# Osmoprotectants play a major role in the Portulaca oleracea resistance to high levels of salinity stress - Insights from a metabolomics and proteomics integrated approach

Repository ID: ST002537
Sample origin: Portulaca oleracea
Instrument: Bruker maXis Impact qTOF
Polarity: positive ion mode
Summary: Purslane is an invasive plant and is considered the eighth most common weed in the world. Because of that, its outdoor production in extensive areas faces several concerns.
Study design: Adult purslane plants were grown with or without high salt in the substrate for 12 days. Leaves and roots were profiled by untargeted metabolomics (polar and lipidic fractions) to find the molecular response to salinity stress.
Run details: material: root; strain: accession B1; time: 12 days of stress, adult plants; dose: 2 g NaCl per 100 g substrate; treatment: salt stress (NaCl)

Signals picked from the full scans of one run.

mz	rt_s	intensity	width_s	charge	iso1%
362.867	730	8.0e2	4	-	-
300.929	730	9.6e2	5	-	-
816.591	730	9.2e2	5	1	63
836.272	731	7.2e2	3	3	100
300.895	732	1.3e3	11	-	-
431.241	732	8.4e2	2	-	-
867.620	732	8.8e2	32	-	-
778.565	732	8.0e2	4	-	-
875.303	732	7.8e2	8	-	-
353.267	733	1.0e3	12	-	-
616.537	733	8.4e2	8	-	-
1012.724	733	8.3e2	7	2	86
473.828	733	1.0e3	25	-	-
378.901	733	9.3e2	12	-	-
809.578	733	8.7e2	9	-	-
925.660	733	7.2e2	5	-	-
777.896	734	9.2e2	17	-	-
664.464	734	7.8e2	12	-	-
468.387	735	7.3e2	4	-	-
361.028	736	8.5e2	10	-	-
955.184	736	8.1e2	10	-	-
415.271	736	7.7e2	4	-	-
739.201	736	7.3e2	21	-	-
810.077	737	1.0e3	8	-	-
461.362	737	1.0e3	24	-	-
984.202	737	8.1e2	5	-	-
549.406	737	9.3e2	10	-	-
836.270	738	1.0e3	5	-	-
720.190	738	9.8e2	16	-	-
700.508	738	8.0e2	12	-	-
839.100	739	8.2e2	13	-	-
438.379	740	1.1e3	34	-	-
838.598	740	1.0e3	6	-	-
493.498	740	8.5e2	7	-	-
661.813	740	8.1e2	2	-	-
758.218	740	7.3e2	5	-	-
778.231	741	1.0e3	16	-	-
954.682	741	1.0e3	15	-	-
523.863	742	1.0e3	16	-	-
473.827	742	9.6e2	7	-	-
